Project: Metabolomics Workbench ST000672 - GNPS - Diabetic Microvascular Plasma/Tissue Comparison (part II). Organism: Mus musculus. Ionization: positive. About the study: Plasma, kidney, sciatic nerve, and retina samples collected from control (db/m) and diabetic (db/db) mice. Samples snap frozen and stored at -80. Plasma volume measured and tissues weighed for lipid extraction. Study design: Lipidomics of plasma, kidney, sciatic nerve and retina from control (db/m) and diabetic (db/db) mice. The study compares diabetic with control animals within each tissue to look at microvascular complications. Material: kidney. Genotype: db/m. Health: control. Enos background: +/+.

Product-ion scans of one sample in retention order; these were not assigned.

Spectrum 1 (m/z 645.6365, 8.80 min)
645.6360 [100%]
262.2531 [21%]
263.2567 [16%]
197.0805 [14%]
627.6248 [9%]
610.5801 [8%]
280.2639 [3%]
281.2665 [3%]
615.6210 [2%]
627.4790 [2%]
237.1128 [1%]
251.2549 [1%]
250.2543 [1%]
263.1295 [1%]
613.4659 [1%]
435.3980 [1%]
613.4465 [1%]
370.3405 [1%]
371.3380 [1%]
643.5732 [1%]
549.4029 [1%]
315.2806 [1%]
372.3476 [1%]
276.2693 [1%]
628.6079 [1%]
203.1841 [1%]
599.4605 [1%]
313.2767 [1%]

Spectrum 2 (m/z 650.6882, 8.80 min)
632.6323 [100%]
264.2689 [54%]
614.6230 [33%]
282.2800 [19%]
252.2695 [12%]
602.6240 [9%]
368.3890 [5%]
630.6164 [2%]

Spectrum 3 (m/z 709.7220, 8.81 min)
59.0638 [100%]
632.6301 [95%]
633.6343 [37%]
264.2652 [33%]
650.6453 [32%]
410.3349 [16%]
604.5255 [15%]
614.6250 [13%]
627.5306 [13%]
576.5018 [12%]
651.6493 [11%]
409.3294 [10%]
282.2727 [9%]
632.3889 [9%]
60.0639 [9%]
681.5537 [8%]
691.6634 [8%]
681.5792 [7%]
407.3191 [6%]
265.2689 [5%]
707.4293 [5%]
412.3481 [5%]
615.6311 [5%]
437.3496 [5%]
327.1992 [5%]

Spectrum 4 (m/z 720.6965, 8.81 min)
184.0725 [100%]
720.6906 [60%]
579.5372 [13%]
605.5444 [8%]
59.0634 [6%]
685.6040 [4%]
644.6212 [3%]
313.1483 [2%]

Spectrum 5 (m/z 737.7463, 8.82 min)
737.7472 [100%]
88.1138 [30%]
632.6285 [25%]
650.6439 [9%]
264.2702 [4%]
184.0741 [2%]
614.6234 [2%]
638.6505 [1%]
282.2777 [1%]
186.0782 [1%]
620.6288 [1%]
702.5793 [1%]
602.6231 [1%]

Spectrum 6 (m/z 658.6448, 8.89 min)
658.6432 [100%]
262.2543 [14%]
264.2697 [12%]
640.6391 [8%]
290.2828 [3%]
628.6306 [2%]
282.2779 [2%]
280.2627 [2%]
313.2745 [2%]
396.4122 [1%]
292.3023 [1%]
641.4671 [1%]
252.2628 [1%]
290.2997 [1%]
250.2570 [1%]
285.2301 [1%]
278.2840 [1%]

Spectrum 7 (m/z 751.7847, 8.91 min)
634.6413 [100%]
632.6345 [51%]
102.1294 [49%]
652.6516 [36%]
633.6350 [31%]
734.6592 [24%]
264.2694 [24%]
650.6411 [13%]
265.2736 [13%]
616.6370 [12%]
651.6502 [11%]
266.2763 [5%]
282.2772 [5%]
496.4324 [4%]
478.4222 [4%]
614.6279 [4%]
615.6295 [3%]
88.1134 [3%]
610.5458 [3%]
101.1108 [3%]
602.6140 [3%]
616.6132 [2%]
283.2788 [2%]
604.6299 [2%]
368.3907 [2%]

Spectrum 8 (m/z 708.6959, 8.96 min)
708.6954 [100%]
603.5331 [15%]
407.3150 [14%]
59.0635 [13%]
631.5346 [12%]
411.3471 [11%]
629.5279 [4%]
632.6305 [4%]
409.3316 [3%]
575.5038 [2%]
435.3459 [2%]
630.5340 [2%]
264.2682 [1%]
673.6100 [1%]
263.2365 [1%]
650.6399 [1%]
184.0733 [1%]
706.4357 [1%]
691.5835 [1%]
691.7162 [1%]

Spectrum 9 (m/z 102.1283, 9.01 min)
102.1299 [100%]
60.0482 [52%]
60.0848 [34%]
58.0691 [6%]
74.0995 [4%]
72.0833 [2%]
57.0745 [1%]

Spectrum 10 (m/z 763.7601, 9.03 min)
184.0729 [100%]
763.7621 [70%]
646.6451 [44%]
185.0757 [17%]
88.1130 [15%]
664.6600 [13%]
658.6485 [10%]
676.6637 [6%]
264.2683 [5%]
124.9991 [3%]

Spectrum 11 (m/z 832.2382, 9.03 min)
832.2389 [100%]
355.0685 [23%]
184.0721 [17%]
281.0496 [9%]
221.0844 [4%]
503.1066 [4%]
429.0851 [4%]
341.0176 [3%]
415.0407 [2%]
266.9964 [2%]
185.0762 [2%]
400.9858 [1%]
577.1284 [1%]
147.0669 [1%]
830.0255 [1%]
295.1064 [1%]
186.0777 [1%]
124.9965 [1%]
489.0595 [1%]
829.5453 [1%]
690.6314 [1%]
326.9674 [1%]
207.0304 [1%]

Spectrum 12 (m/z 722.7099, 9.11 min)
722.7078 [100%]
687.6288 [13%]
603.5305 [9%]
59.0637 [9%]
184.0743 [7%]
421.3329 [5%]
423.3766 [5%]
339.2895 [4%]
646.6392 [4%]
425.3607 [3%]
658.3956 [3%]
705.6599 [3%]
705.6360 [3%]
407.3104 [2%]
185.0797 [2%]
623.6500 [2%]
664.6370 [2%]
449.3981 [2%]
549.4913 [2%]
581.5188 [1%]
581.5387 [1%]
705.5016 [1%]
264.2658 [1%]
359.2563 [1%]
705.4686 [1%]
704.5989 [1%]
399.3770 [1%]
622.6408 [1%]

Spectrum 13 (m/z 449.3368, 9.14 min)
449.3358 [100%]
59.0626 [59%]
350.3392 [3%]
410.3356 [3%]

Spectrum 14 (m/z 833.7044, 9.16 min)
833.6976 [100%]
184.0735 [20%]
355.0722 [2%]
185.0772 [1%]
774.5664 [1%]
356.0758 [1%]
801.5914 [1%]
281.0493 [1%]
816.7590 [1%]
630.6233 [1%]
815.7061 [1%]
692.6437 [1%]
746.5937 [1%]
124.9991 [1%]

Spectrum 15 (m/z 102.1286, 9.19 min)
102.1291 [100%]
60.0480 [53%]
60.0847 [37%]
58.0673 [8%]
74.0992 [5%]
57.0742 [2%]
72.0829 [2%]
53.0050 [1%]

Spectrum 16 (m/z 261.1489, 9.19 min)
98.9771 [100%]
99.9799 [46%]
159.9978 [26%]
201.0623 [26%]
141.0399 [23%]
159.0307 [19%]
160.0335 [18%]
140.0022 [16%]
158.9957 [13%]
54.9887 [7%]
141.0049 [4%]
141.0136 [4%]
160.0432 [3%]

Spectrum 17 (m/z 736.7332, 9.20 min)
184.0726 [100%]
437.3638 [48%]
736.7255 [47%]
701.5750 [36%]
603.5298 [34%]
439.3802 [32%]
575.4999 [27%]
185.0766 [26%]
491.4041 [23%]
463.3785 [19%]
465.3929 [17%]
547.4721 [15%]
186.0792 [12%]
519.4377 [11%]
686.4326 [11%]
179.0001 [11%]
431.2847 [9%]
719.6135 [8%]
59.0628 [7%]
627.5347 [7%]
493.4196 [6%]
718.7242 [6%]
683.5737 [5%]
435.3485 [4%]
521.4456 [4%]
433.2547 [4%]
265.2543 [4%]

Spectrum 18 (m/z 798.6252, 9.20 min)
798.6233 [100%]
781.6311 [85%]
391.2827 [72%]
149.0228 [13%]
182.0810 [11%]
740.5983 [6%]
167.0335 [6%]
279.1604 [5%]
184.0724 [4%]
453.3962 [4%]
183.0864 [4%]
768.5536 [3%]
518.4929 [3%]
261.1531 [3%]
525.4028 [2%]
755.4916 [2%]
198.0862 [2%]
262.2501 [2%]

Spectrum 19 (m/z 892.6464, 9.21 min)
796.6389 [100%]
857.7537 [40%]
575.5010 [20%]
184.0747 [19%]
834.6034 [18%]
827.6536 [17%]
834.5802 [16%]
197.0832 [14%]
601.5120 [12%]
623.5121 [11%]
709.6004 [10%]
687.6454 [10%]
577.5125 [10%]
875.7353 [10%]
857.7083 [8%]
627.5411 [8%]
619.5330 [8%]
834.6390 [7%]
857.6785 [6%]
833.5859 [6%]
603.5256 [5%]
875.7632 [5%]
805.7052 [5%]
575.3830 [5%]
262.0569 [5%]
313.2816 [4%]
600.5135 [4%]
875.6920 [4%]

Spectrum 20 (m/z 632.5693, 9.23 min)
632.5746 [100%]
264.2654 [68%]
614.6371 [27%]
614.6138 [23%]
252.2737 [13%]
282.2798 [12%]
262.2464 [9%]
197.0808 [9%]
149.1317 [9%]
392.3827 [7%]
409.3736 [6%]
184.0779 [4%]
265.2590 [3%]
135.1173 [3%]
81.0730 [3%]
217.1991 [3%]
199.1445 [3%]
177.1658 [3%]
137.1352 [2%]
123.1145 [2%]
119.0857 [2%]

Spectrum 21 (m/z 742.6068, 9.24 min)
742.6005 [100%]
601.5143 [20%]
627.5368 [12%]
725.5888 [6%]
725.4977 [4%]
184.0752 [2%]
599.5082 [2%]
123.1187 [2%]
397.3737 [2%]
341.3062 [2%]
683.4950 [2%]
287.2363 [1%]
725.5488 [1%]
175.1497 [1%]
161.1369 [1%]
95.0885 [1%]
189.1620 [1%]
352.3537 [1%]
163.1490 [1%]
135.1157 [1%]
217.1962 [1%]
149.1329 [1%]
137.1344 [1%]
259.2429 [1%]
81.0720 [1%]
269.2300 [1%]
203.1778 [1%]
177.1629 [1%]

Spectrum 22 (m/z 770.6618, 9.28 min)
770.6530 [100%]
425.3968 [59%]
629.5398 [44%]
753.6349 [20%]
735.6241 [13%]
385.2717 [9%]
627.5320 [7%]
311.2343 [6%]
628.5323 [5%]
184.0734 [5%]
293.2260 [4%]
727.4551 [2%]
342.3168 [2%]
752.6002 [2%]
269.2228 [1%]
227.1765 [1%]

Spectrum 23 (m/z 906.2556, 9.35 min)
906.2557 [100%]
429.0881 [19%]
355.0705 [13%]
341.0169 [7%]
281.0519 [5%]
221.0838 [4%]
503.1070 [2%]
207.0325 [2%]
415.0332 [2%]
295.1003 [1%]
889.2161 [1%]
266.9985 [1%]
651.1315 [1%]
400.9803 [1%]
147.0660 [1%]
369.1230 [1%]
847.7101 [1%]
475.0021 [1%]
903.4070 [1%]
326.9630 [1%]
577.1352 [1%]

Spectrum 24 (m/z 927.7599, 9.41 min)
927.7576 [100%]
132.1384 [31%]
184.0724 [6%]
133.1424 [4%]
892.7592 [3%]
817.6074 [3%]
840.6627 [2%]
826.5989 [2%]
786.7823 [2%]
654.4899 [2%]
86.0982 [2%]
892.7351 [2%]
812.6032 [1%]
627.5210 [1%]
623.4971 [1%]
910.6347 [1%]
909.6979 [1%]
132.0768 [1%]
840.5653 [1%]
823.6344 [1%]
867.6760 [1%]
835.5463 [1%]
578.5165 [1%]
840.6328 [1%]
810.6077 [1%]
924.7206 [1%]
910.5801 [1%]
508.4825 [1%]

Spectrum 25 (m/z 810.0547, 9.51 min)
184.0733 [100%]
795.6266 [24%]
750.5717 [23%]
810.0623 [20%]
627.5468 [20%]
625.5220 [18%]
751.5093 [18%]
185.0750 [10%]
627.5157 [8%]
778.5703 [7%]
795.6706 [6%]
791.5829 [6%]
751.5629 [5%]
124.9973 [5%]
626.5491 [5%]
626.5792 [5%]
792.7568 [4%]
792.5621 [4%]
552.5238 [3%]
88.1125 [2%]
86.1076 [2%]

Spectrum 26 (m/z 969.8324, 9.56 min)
969.8317 [100%]
184.0733 [22%]
685.5630 [11%]
966.7306 [2%]
125.0003 [1%]
626.4907 [1%]

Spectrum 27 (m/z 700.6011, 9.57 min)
665.6348 [100%]
700.6022 [27%]
426.4041 [18%]
314.2760 [16%]
427.4048 [14%]
313.2743 [9%]
151.0758 [8%]
425.3998 [6%]
315.2778 [6%]
664.6298 [5%]
683.6491 [4%]
602.5241 [3%]

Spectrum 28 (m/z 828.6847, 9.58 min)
828.6863 [100%]
211.0968 [26%]
769.4763 [15%]
645.4828 [14%]
184.0740 [4%]
613.5681 [3%]
811.6546 [3%]
623.5034 [1%]
196.0711 [1%]
149.1338 [1%]
600.5047 [1%]
203.1786 [1%]
163.1504 [1%]
197.0827 [1%]
146.9833 [1%]
795.6545 [1%]
251.1292 [1%]
522.5160 [1%]
123.1190 [1%]
409.3836 [1%]
627.5162 [1%]
168.0779 [1%]
687.6304 [1%]
189.1663 [1%]
135.1193 [1%]
121.1026 [1%]

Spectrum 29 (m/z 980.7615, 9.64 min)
963.7247 [100%]
980.7519 [48%]
655.4911 [13%]
429.0887 [9%]
291.2308 [8%]
281.0506 [7%]
503.1090 [7%]
355.0692 [6%]
430.0880 [6%]
504.1065 [4%]
341.0166 [4%]
945.7914 [3%]
221.0847 [3%]
356.0714 [3%]
922.7187 [2%]
347.2564 [2%]

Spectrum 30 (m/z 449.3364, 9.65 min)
449.3378 [100%]
59.0631 [66%]
419.3335 [6%]
350.3328 [4%]
88.1123 [1%]

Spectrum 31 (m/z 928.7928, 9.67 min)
928.8050 [100%]
910.7986 [12%]
893.7629 [11%]
262.2520 [5%]
609.5255 [2%]
831.5277 [2%]
509.4977 [2%]
817.5031 [2%]
285.2436 [2%]
669.4880 [1%]
863.5905 [1%]
847.5677 [1%]
870.7040 [1%]
911.7568 [1%]
280.2632 [1%]
609.4932 [1%]
893.6130 [1%]
595.4817 [1%]
583.5353 [1%]
911.7908 [1%]
669.5175 [1%]
313.2708 [1%]
184.0699 [1%]
583.4810 [1%]
651.5319 [1%]
627.5182 [1%]
925.8317 [1%]
910.5902 [1%]

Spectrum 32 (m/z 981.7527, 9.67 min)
981.7642 [100%]
964.7238 [46%]
656.4946 [4%]
946.7932 [4%]
59.0636 [3%]
281.0540 [3%]
355.0741 [3%]
505.1061 [3%]
341.0215 [3%]
655.4910 [2%]
431.0849 [2%]
291.2295 [2%]
503.1077 [2%]
430.0909 [2%]
429.0827 [2%]
221.0853 [2%]
292.2302 [1%]
282.0503 [1%]
923.7183 [1%]
862.6843 [1%]
504.1020 [1%]
894.7098 [1%]
923.7398 [1%]
635.5103 [1%]
504.1250 [1%]
184.0716 [1%]
88.1137 [1%]
861.6789 [1%]

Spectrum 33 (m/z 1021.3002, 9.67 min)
1021.3005 [100%]
184.0741 [13%]
59.0636 [3%]
765.6302 [1%]
1018.0756 [1%]
793.6691 [1%]
767.6470 [1%]

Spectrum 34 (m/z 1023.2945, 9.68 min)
1023.2961 [100%]
184.0732 [6%]
59.0628 [3%]
963.6493 [1%]
100.1132 [1%]
313.2798 [1%]
1020.0176 [1%]
1014.1152 [1%]
563.5563 [1%]
882.7958 [1%]
964.7296 [1%]
563.5211 [1%]
185.0742 [1%]
1006.5983 [1%]

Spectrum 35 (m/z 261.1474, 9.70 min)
98.9765 [100%]
158.9963 [25%]
140.0051 [22%]
99.9790 [21%]
160.0017 [21%]
160.0390 [20%]
200.9297 [19%]
141.0045 [18%]
159.0384 [16%]
242.9639 [12%]
201.0658 [11%]
177.0730 [10%]
159.0523 [10%]
201.0267 [8%]
141.0231 [7%]
200.0623 [5%]
141.0156 [5%]
54.9888 [4%]
59.0655 [4%]
83.0005 [4%]
201.0528 [3%]

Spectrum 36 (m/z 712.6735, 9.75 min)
677.6432 [100%]
439.4132 [25%]
313.2715 [24%]
495.4411 [19%]
453.4268 [14%]
467.4026 [13%]
695.6691 [11%]
439.3798 [8%]
523.4802 [7%]
299.2540 [6%]
369.3452 [4%]
677.6976 [4%]
439.3426 [3%]
678.4614 [3%]
597.5021 [3%]
551.5094 [2%]
299.2710 [2%]
467.3408 [2%]
439.4470 [2%]
411.3405 [2%]
695.6151 [2%]

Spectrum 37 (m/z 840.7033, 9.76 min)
840.7013 [100%]
495.4420 [11%]
782.5637 [6%]
59.0635 [4%]
655.5620 [3%]
823.6810 [3%]
184.0735 [3%]
567.4351 [2%]
523.4720 [2%]
775.5445 [2%]
781.6401 [1%]
838.0119 [1%]
551.5033 [1%]
793.5531 [1%]
781.5023 [1%]
595.4663 [1%]
657.6213 [1%]
623.5038 [1%]
763.5211 [1%]
781.6119 [1%]
311.2367 [1%]
822.5404 [1%]
627.5538 [1%]
655.6013 [1%]
781.5683 [1%]
599.5066 [1%]

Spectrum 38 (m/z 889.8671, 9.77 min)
788.5989 [100%]
788.6278 [64%]
802.6716 [38%]
184.0747 [37%]
758.5634 [36%]
854.8108 [29%]
802.6271 [24%]
788.6644 [21%]
872.8310 [20%]
831.7023 [19%]
574.4785 [18%]
88.1133 [17%]
804.6414 [16%]
806.5706 [11%]
630.6123 [10%]
801.7010 [10%]
880.5580 [9%]
857.6196 [9%]
831.6713 [9%]
829.6833 [9%]
830.7029 [9%]
802.5872 [8%]
802.7260 [8%]
602.5220 [7%]
871.7451 [7%]
854.7717 [7%]
854.8710 [7%]
816.6412 [6%]

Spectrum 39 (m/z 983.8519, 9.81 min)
983.8409 [100%]
184.0730 [11%]
948.8091 [3%]
966.7017 [2%]
685.5533 [2%]
966.7902 [2%]
898.6971 [2%]
923.5930 [1%]
59.0640 [1%]
839.6401 [1%]
948.8606 [1%]
862.6680 [1%]
906.6062 [1%]
896.6898 [1%]
901.6263 [1%]
357.0611 [1%]
699.5950 [1%]
980.6981 [1%]
612.5590 [1%]
342.0080 [1%]
506.1176 [1%]
282.0542 [1%]
975.6415 [1%]
432.0754 [1%]
430.0850 [1%]

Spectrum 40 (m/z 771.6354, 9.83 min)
771.6404 [100%]
630.5443 [13%]
629.5431 [3%]
628.5399 [2%]
184.0744 [1%]
493.4193 [1%]
728.4713 [1%]
656.5762 [1%]
754.5319 [1%]
753.7468 [1%]
515.4180 [1%]
712.5394 [1%]
341.3015 [1%]
769.1680 [1%]
754.5784 [1%]

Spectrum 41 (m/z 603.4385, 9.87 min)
603.4385 [100%]
197.0788 [31%]
571.3979 [6%]
237.1199 [3%]
585.3999 [3%]
159.1195 [2%]
393.3440 [2%]
149.1290 [2%]
271.2418 [2%]
297.2574 [2%]
393.3650 [2%]
145.0965 [2%]
123.1205 [1%]
257.2298 [1%]
135.1201 [1%]
173.1357 [1%]
373.2376 [1%]
353.3243 [1%]
575.4410 [1%]
88.1114 [1%]
285.2589 [1%]
181.0871 [1%]
263.1177 [1%]
261.1107 [1%]
161.1306 [1%]
241.2027 [1%]
189.1562 [1%]
189.0889 [1%]

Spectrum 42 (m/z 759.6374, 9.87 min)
184.0727 [100%]
759.6396 [60%]
185.0756 [12%]

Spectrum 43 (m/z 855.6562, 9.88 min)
855.6619 [100%]
627.5308 [25%]
768.5509 [16%]
837.7653 [4%]
341.3052 [3%]
838.7073 [3%]
796.5994 [3%]
796.6319 [3%]
509.4632 [2%]
625.5231 [2%]
238.1105 [2%]
510.4534 [1%]
853.0169 [1%]
786.6566 [1%]
184.0812 [1%]
510.4745 [1%]
838.6153 [1%]
837.5734 [1%]
395.3199 [1%]
672.6338 [1%]
650.6375 [1%]
185.1307 [1%]
509.4450 [1%]
850.6894 [1%]
770.5844 [1%]
766.7026 [1%]
672.6063 [1%]

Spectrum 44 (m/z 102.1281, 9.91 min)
102.1296 [100%]
60.0847 [43%]
60.0478 [40%]
58.0680 [10%]
74.0992 [6%]
72.0820 [2%]
57.0741 [1%]
53.0061 [1%]

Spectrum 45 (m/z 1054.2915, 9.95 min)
1054.2969 [100%]
355.0689 [12%]
429.0880 [9%]
503.1099 [5%]
281.0495 [4%]
1049.9146 [2%]
221.0844 [2%]
1049.8730 [2%]
341.0185 [2%]
1037.2389 [2%]
295.1071 [1%]
369.1249 [1%]
577.1414 [1%]
415.0281 [1%]
184.0715 [1%]
266.9998 [1%]
207.0288 [1%]
793.6564 [1%]
185.0809 [1%]
1037.2998 [1%]

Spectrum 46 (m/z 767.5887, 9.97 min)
767.5911 [100%]
197.0800 [13%]
626.5212 [10%]
749.5784 [2%]
735.5710 [2%]
184.0718 [1%]
631.4897 [1%]
557.5013 [1%]
237.1107 [1%]
515.4589 [1%]
589.4233 [1%]
627.5437 [1%]
583.5205 [1%]
617.4587 [1%]
203.1803 [1%]
311.2779 [1%]
177.1657 [1%]
652.5275 [1%]
189.1605 [1%]
342.3016 [1%]

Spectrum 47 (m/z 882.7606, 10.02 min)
865.6948 [100%]
197.0808 [78%]
198.0840 [31%]
847.6848 [12%]
537.4868 [9%]
199.0860 [8%]
549.4828 [7%]
237.1113 [7%]
149.1328 [6%]
609.4880 [5%]
833.6722 [4%]
783.6174 [4%]
135.1167 [4%]
163.1475 [4%]
177.1640 [3%]
669.6279 [3%]
623.5032 [3%]
263.1269 [3%]
203.1790 [3%]
251.1293 [3%]
238.1150 [3%]
175.1476 [3%]
123.1171 [3%]
231.1021 [3%]
161.1329 [3%]
121.1014 [3%]
109.1027 [3%]
189.1630 [3%]

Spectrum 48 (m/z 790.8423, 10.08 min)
184.0734 [100%]
790.8341 [53%]
649.5094 [35%]
605.5573 [27%]
88.1131 [21%]
185.0761 [14%]
773.8057 [13%]
732.5476 [12%]
186.0765 [11%]
703.5731 [10%]
341.2982 [9%]
773.8309 [8%]
747.4915 [8%]
788.1059 [6%]
772.5444 [6%]
124.9954 [4%]

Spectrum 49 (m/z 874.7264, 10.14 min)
577.5059 [100%]
576.5035 [92%]
575.4937 [90%]
603.5239 [64%]
857.7457 [60%]
574.4871 [57%]
601.5088 [56%]
602.5186 [51%]
184.0732 [47%]
600.5042 [34%]
573.4833 [17%]
599.5003 [10%]
839.7305 [5%]
787.5960 [4%]
578.5173 [4%]

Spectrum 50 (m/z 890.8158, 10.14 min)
890.8078 [100%]
88.1136 [14%]
545.4944 [1%]
603.5225 [1%]
184.0730 [1%]
808.5836 [1%]
59.0628 [1%]
789.6403 [1%]
551.5030 [1%]
832.5909 [1%]
577.5007 [1%]
579.5235 [1%]
789.6153 [1%]
830.7437 [1%]
873.7319 [1%]

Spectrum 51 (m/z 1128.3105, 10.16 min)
1128.3107 [100%]
429.0868 [11%]
355.0704 [10%]
184.0735 [4%]
503.1034 [4%]
281.0497 [4%]
221.0844 [3%]
1111.2644 [3%]
341.0204 [2%]
1111.3016 [2%]
207.0324 [2%]
295.1078 [1%]
415.0386 [1%]
577.1333 [1%]
651.1345 [1%]
798.6843 [1%]
369.1295 [1%]
577.0990 [1%]
266.9949 [1%]
799.6932 [1%]
147.0661 [1%]
799.7107 [1%]
873.2094 [1%]
185.0754 [1%]
